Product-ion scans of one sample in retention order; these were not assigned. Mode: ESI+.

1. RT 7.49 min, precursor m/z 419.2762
over 50%:
419.278
4 to 15%:
105.069 125.004 140.070 153.039 214.999 264.271 270.274 293.133 417.274

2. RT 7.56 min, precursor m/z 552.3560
over 50%:
184.072 552.355
4 to 15%:
186.081 192.810 277.208 288.284 339.224 368.384 549.385 550.382

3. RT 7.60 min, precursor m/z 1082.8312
over 50%:
782.565 783.571
4 to 15%:
483.017 723.491 724.496 781.615 782.673 784.582 785.586 1080.601

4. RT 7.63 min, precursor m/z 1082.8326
over 50%:
782.568 783.573
15 to 50%:
784.577
4 to 15%:
323.262 642.273 723.492 778.538 780.286 780.546 781.615

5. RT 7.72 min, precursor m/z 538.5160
over 50%:
264.268
15 to 50%:
252.273 265.270 282.280
4 to 15%:
131.074 184.069 253.270 283.282 301.138 355.319

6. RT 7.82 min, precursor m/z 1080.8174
over 50%:
782.567 783.569
15 to 50%:
784.577
4 to 15%:
485.158 723.483 785.579

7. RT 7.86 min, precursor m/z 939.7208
over 50%:
343.222
15 to 50%:
344.225
4 to 15%:
186.076 641.474

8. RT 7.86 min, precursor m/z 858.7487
over 50%:
321.240 560.501 561.507
15 to 50%:
184.072 283.017 322.243
4 to 15%:
204.087 344.224 562.515 603.535

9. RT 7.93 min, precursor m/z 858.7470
over 50%:
560.499
15 to 50%:
321.241 561.503
4 to 15%:
184.071 186.074 322.243 562.512 603.538 675.625 676.632

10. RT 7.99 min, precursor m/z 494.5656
over 50%:
494.564
4 to 15%:
104.103 106.024 109.107 152.050 164.933 240.263 298.275 357.302 407.473

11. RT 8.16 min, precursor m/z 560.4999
over 50%:
560.503
15 to 50%:
131.120 181.055 184.070 191.122 270.278 270.313 277.218 321.204 321.237

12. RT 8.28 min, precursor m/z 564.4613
over 50%:
270.279 564.462
15 to 50%:
184.074 321.204
4 to 15%:
128.047 179.110 265.142 271.279 322.209 546.457

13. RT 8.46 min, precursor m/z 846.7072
over 50%:
184.073
15 to 50%:
666.639
4 to 15%:
185.078 186.076 560.500 561.499 661.617 684.654 686.656 761.584

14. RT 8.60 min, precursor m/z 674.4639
over 50%:
184.073 267.123 323.185
15 to 50%:
268.125 415.175 433.186 434.193 471.237 489.248 527.302

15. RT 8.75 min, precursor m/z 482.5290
over 50%:
480.555 482.531
15 to 50%:
106.076 159.116 254.283 258.279 298.234 375.330 464.516 465.527

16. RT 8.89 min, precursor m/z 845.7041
over 50%:
184.073
4 to 15%:
185.077 561.509 661.607 662.620 666.639 684.664 685.653 843.687 845.693

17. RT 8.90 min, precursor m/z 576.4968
over 50%:
219.175 576.499
15 to 50%:
151.101 184.076 298.312 305.209 573.424
4 to 15%:
118.088 182.808 502.436

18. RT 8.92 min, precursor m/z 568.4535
over 50%:
298.311 568.458
15 to 50%:
169.084 197.080 241.107 264.270 265.277 282.293 299.310
4 to 15%:
128.069

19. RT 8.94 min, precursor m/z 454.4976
over 50%:
454.499
15 to 50%:
184.073 198.224
4 to 15%:
109.086 123.022 124.125 332.360 436.488 438.343 452.398

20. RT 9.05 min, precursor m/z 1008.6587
over 50%:
671.435 1008.653
15 to 50%:
441.270 560.499 564.401 672.432 681.482 682.468 782.571 909.578

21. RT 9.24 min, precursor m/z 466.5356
over 50%:
466.535
4 to 15%:
85.064 115.073 121.064 140.018 151.084 173.159 322.127 385.323 452.299

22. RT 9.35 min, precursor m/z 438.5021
over 50%:
438.501
4 to 15%:
85.104 139.078 233.274 251.168 253.163 270.317 287.195 294.316 326.307

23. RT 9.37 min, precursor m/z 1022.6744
over 50%:
672.433 1022.669
15 to 50%:
184.076 269.058 485.358 572.385 671.439 673.445 685.457 783.593

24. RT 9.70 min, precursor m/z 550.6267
over 50%:
550.631
15 to 50%:
101.072 126.057 132.102 143.168 184.083 226.266 264.268 282.276 283.263

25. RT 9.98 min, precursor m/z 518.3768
over 50%:
361.192 417.253
15 to 50%:
95.087 130.160 249.067 362.199 369.354 418.258 473.317 480.524

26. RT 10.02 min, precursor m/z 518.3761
over 50%:
305.130 361.193 417.258
15 to 50%:
97.104 249.073 252.270 264.267 282.278 473.321 516.562

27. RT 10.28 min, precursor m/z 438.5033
over 50%:
438.504
4 to 15%:
86.099 97.101 109.065 121.101 179.179 214.260 226.230 242.287 270.319

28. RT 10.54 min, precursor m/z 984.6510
over 50%:
427.284 825.560 853.551
15 to 50%:
399.283 612.427 640.417 740.468 741.460 826.560 854.561

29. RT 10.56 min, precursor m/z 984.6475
over 50%:
825.561 853.556
15 to 50%:
314.203 399.289 400.291 410.271 427.280 613.421 826.564 854.561

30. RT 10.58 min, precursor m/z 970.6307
over 50%:
825.555 853.550
15 to 50%:
214.138 399.281 407.168 427.280 612.418 740.468 826.559 854.564

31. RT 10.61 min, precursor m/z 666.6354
over 50%:
252.267 264.270
15 to 50%:
265.273 282.279 292.294 339.285 618.633 664.622
4 to 15%:
253.271 650.643

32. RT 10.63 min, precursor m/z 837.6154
over 50%:
184.073
4 to 15%:
185.078 186.080 834.677 835.604

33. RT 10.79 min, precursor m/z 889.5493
over 50%:
889.551
4 to 15%:
184.072 214.140 227.204 378.831 389.448 428.293 627.440 851.689 886.677

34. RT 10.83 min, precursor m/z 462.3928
over 50%:
462.394
15 to 50%:
116.056 121.064 124.092 133.106 165.125 242.306 309.276 394.342 420.339

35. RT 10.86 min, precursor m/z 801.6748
over 50%:
184.074
15 to 50%:
185.079 264.267 602.586
4 to 15%:
265.270 603.597 620.598 621.596 659.596 799.539

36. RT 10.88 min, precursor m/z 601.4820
over 50%:
601.479
15 to 50%:
124.093 135.122 208.073 321.248 322.240 322.349 475.329 561.402 599.616

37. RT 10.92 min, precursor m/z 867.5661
over 50%:
214.141 399.286 612.429 626.433 825.551 839.570
15 to 50%:
314.200 427.280 640.417 826.566

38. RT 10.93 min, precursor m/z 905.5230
over 50%:
905.528
4 to 15%:
83.086 149.096 206.104 219.182 247.167 305.977 309.198 428.350 575.534

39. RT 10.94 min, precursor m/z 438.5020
over 50%:
438.501
4 to 15%:
82.071 130.129 132.103 184.208 226.242 228.231 235.163 270.295 345.239

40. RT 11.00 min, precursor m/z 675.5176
over 50%:
675.512
15 to 50%:
121.077 264.268 313.685 672.489 672.566 672.619 673.500 673.577 673.625

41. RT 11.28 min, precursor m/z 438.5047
over 50%:
438.504
15 to 50%:
111.084 227.101 231.181 241.207
4 to 15%:
125.095 155.068 177.126 214.219 375.327

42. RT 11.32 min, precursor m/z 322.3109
over 50%:
322.313
15 to 50%:
96.041 110.057 195.139 279.095
4 to 15%:
106.076 143.085 173.130 174.123 320.275

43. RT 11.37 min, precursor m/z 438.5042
over 50%:
438.505
4 to 15%:
93.070 96.090 101.071 106.067 127.111 186.192 377.394 383.123 405.366

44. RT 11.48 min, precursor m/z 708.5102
over 50%:
551.328 607.390 663.454
15 to 50%:
184.074 439.198 495.266 496.266 552.333 608.396 664.456

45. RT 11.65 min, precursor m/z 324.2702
over 50%:
324.270
15 to 50%:
99.013 100.023
4 to 15%:
95.087 112.019 114.036 126.046 165.152 184.092 221.172

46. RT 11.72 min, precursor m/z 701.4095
over 50%:
701.409
15 to 50%:
605.553 663.459
4 to 15%:
117.090 184.071 247.236 339.303 551.330 562.550 607.551

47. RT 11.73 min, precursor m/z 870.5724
over 50%:
207.124
15 to 50%:
150.063 165.118 208.109 868.579
4 to 15%:
171.140 204.121 205.091 210.112 212.098

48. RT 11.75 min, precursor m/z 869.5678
over 50%:
207.126
15 to 50%:
150.070 203.133 208.109 209.104
4 to 15%:
110.091 205.111 208.005 208.130 607.398

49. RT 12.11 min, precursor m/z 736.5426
over 50%:
184.074
15 to 50%:
164.007 184.100 185.082 186.077 599.510 734.554 734.620
4 to 15%:
124.997 551.340

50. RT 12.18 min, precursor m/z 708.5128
over 50%:
495.268 551.328 607.391 608.397 663.452
15 to 50%:
101.072 184.071 552.329 664.455
4 to 15%:
553.335

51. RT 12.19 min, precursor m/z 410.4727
over 50%:
410.473
15 to 50%:
228.235 242.287
4 to 15%:
93.115 95.060 160.106 240.269 285.081 369.394 408.406

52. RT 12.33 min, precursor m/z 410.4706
over 50%:
410.469
15 to 50%:
128.114 214.254 320.278 373.353
4 to 15%:
138.123 184.090 203.218 212.236 408.319

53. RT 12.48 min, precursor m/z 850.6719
over 50%:
850.669
15 to 50%:
173.067 255.229
4 to 15%:
101.071 152.087 183.209 242.102 331.169 483.524 600.637

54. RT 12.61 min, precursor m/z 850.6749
over 50%:
850.673
15 to 50%:
227.199 255.230
4 to 15%:
186.145 256.240 305.237 405.213 431.251 523.231 778.460

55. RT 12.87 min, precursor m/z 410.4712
over 50%:
410.472
4 to 15%:
98.988 106.065 111.082 161.098 172.119 195.083 226.140 240.275 408.143

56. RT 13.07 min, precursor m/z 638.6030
over 50%:
264.268
15 to 50%:
252.268 253.285 265.275 282.276 283.279
4 to 15%:
132.098 311.277 591.599 602.588

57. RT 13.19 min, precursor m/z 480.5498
over 50%:
480.550
15 to 50%:
254.287
4 to 15%:
87.040 154.106 216.061 227.247 231.253 287.320 408.472 421.380

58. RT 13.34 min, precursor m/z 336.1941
over 50%:
213.114
15 to 50%:
120.867 122.011 124.085 163.092 172.089 208.937 215.093 296.151 297.154

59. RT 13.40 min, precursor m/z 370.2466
over 50%:
124.087
15 to 50%:
148.086
4 to 15%:
107.060 124.999 125.091 149.077 178.916 189.116 262.860 268.261

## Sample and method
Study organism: Homo sapiens
Acquired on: maXis
Food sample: FF13
Material: fermented food
Title: CF Sputum vs. Food
Accession: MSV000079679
